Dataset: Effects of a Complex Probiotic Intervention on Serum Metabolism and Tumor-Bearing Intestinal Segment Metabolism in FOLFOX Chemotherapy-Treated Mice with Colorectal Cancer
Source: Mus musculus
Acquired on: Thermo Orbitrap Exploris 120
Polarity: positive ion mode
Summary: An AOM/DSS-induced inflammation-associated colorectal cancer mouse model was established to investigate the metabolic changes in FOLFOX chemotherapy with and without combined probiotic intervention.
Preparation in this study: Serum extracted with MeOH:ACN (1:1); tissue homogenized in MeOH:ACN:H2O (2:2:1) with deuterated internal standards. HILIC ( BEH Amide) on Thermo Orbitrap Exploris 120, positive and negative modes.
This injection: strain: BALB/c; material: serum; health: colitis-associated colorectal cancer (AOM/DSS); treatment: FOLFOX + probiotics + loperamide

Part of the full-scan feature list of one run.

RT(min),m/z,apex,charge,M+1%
0.68,702.540,3.4e6,-,-
0.68,266.186,1.4e6,-,-
0.68,742.536,1.3e6,-,-
0.68,168.065,6.8e5,-,-
0.68,270.315,4.6e5,-,-
0.68,420.789,3.2e5,-,-
0.69,716.523,3.1e6,1,56
0.69,111.055,2.7e6,-,-
0.69,732.590,2.4e6,1,50
0.69,150.058,1.1e6,-,-
0.69,823.602,8.1e5,-,-
0.69,773.535,6.4e5,-,-
0.69,800.543,6.0e5,-,-
0.69,781.594,5.9e5,-,-
0.69,116.071,5.6e5,-,-
0.69,344.228,5.5e5,-,-
0.69,689.558,4.3e5,-,-
0.69,850.593,4.3e5,-,-
0.69,794.606,3.8e5,-,-
0.69,97.076,3.5e5,-,-
0.69,83.400,2.4e5,-,-
0.69,102.091,2.2e5,-,-
0.69,801.582,2.1e5,-,-
0.70,826.597,1.3e6,1,62
0.70,288.253,2.5e5,-,-
0.70,824.655,2.5e5,-,-
0.70,159.008,2.2e5,-,-
0.70,279.093,1.5e5,-,-
0.71,704.579,1.2e6,-,-
0.71,836.549,9.5e5,1,43
0.71,274.274,8.7e5,-,-
0.71,83.060,6.3e5,-,-
0.71,90.091,6.0e5,-,-
0.71,838.559,5.0e5,-,-
0.71,150.055,4.5e5,-,-
0.71,825.618,4.4e5,-,-
0.71,99.055,4.0e5,-,-
0.71,864.574,3.2e5,-,-
0.71,200.997,2.3e5,-,-
0.71,300.202,1.2e5,-,-
0.71,122.060,1.2e5,-,-
0.72,86.060,2.3e6,-,-
0.72,279.083,9.7e5,-,-
0.72,325.321,6.1e5,-,-
0.72,866.623,4.5e5,-,-
0.72,868.641,3.2e5,-,-
0.72,242.284,2.9e5,-,-
0.72,215.085,2.6e5,-,-
0.72,701.563,2.3e5,-,-
0.72,135.044,2.2e5,-,-
0.72,111.092,2.0e5,-,-
0.72,244.263,2.0e5,-,-
0.72,100.112,1.6e5,-,-
0.73,173.071,3.2e6,-,-
0.73,802.592,2.6e6,1,49
0.73,804.607,1.1e6,1,39
0.73,158.060,5.6e5,-,-
0.73,252.159,5.5e5,-,-
0.73,272.186,5.1e5,-,-
0.73,793.555,3.5e5,-,-
0.73,81.045,3.2e5,-,-
0.73,191.023,3.2e5,-,-
0.73,394.295,2.4e5,-,-
0.73,870.655,2.4e5,-,-
0.73,540.447,2.3e5,-,-
0.73,205.118,2.1e5,-,-
0.73,199.108,2.1e5,-,-
0.73,628.499,1.9e5,-,-
0.73,846.543,1.9e5,-,-
0.73,219.076,1.9e5,-,-
0.73,828.684,1.7e5,-,-
0.73,228.196,1.7e5,-,-
0.73,256.191,1.7e5,-,-
0.73,199.999,1.6e5,-,-
0.73,389.257,1.4e5,-,-
0.73,126.055,1.4e5,-,-
0.73,90.521,1.1e5,-,-
0.74,218.092,1.9e6,1,14
0.74,108.056,1.7e6,-,-
0.74,88.076,1.4e6,-,-
0.74,171.092,1.4e6,-,-
0.74,246.133,9.8e5,1,14
0.74,175.087,8.6e5,-,-
0.74,842.623,5.6e5,1,57
0.74,122.081,5.6e5,-,-
0.74,177.066,5.0e5,-,-
0.74,180.175,5.0e5,-,-
0.74,242.113,4.3e5,-,-
0.74,207.076,3.7e5,-,-
0.74,113.071,3.4e5,-,-
0.74,174.079,3.0e5,-,-
0.74,234.149,2.8e5,-,-
0.74,611.185,2.6e5,-,-
0.74,784.501,2.5e5,-,-
0.74,148.060,2.1e5,-,-
0.74,174.128,1.7e5,-,-
0.74,531.309,1.4e5,-,-
0.74,205.086,1.3e5,-,-
0.75,244.191,2.1e6,1,13
0.75,226.180,2.1e6,1,16
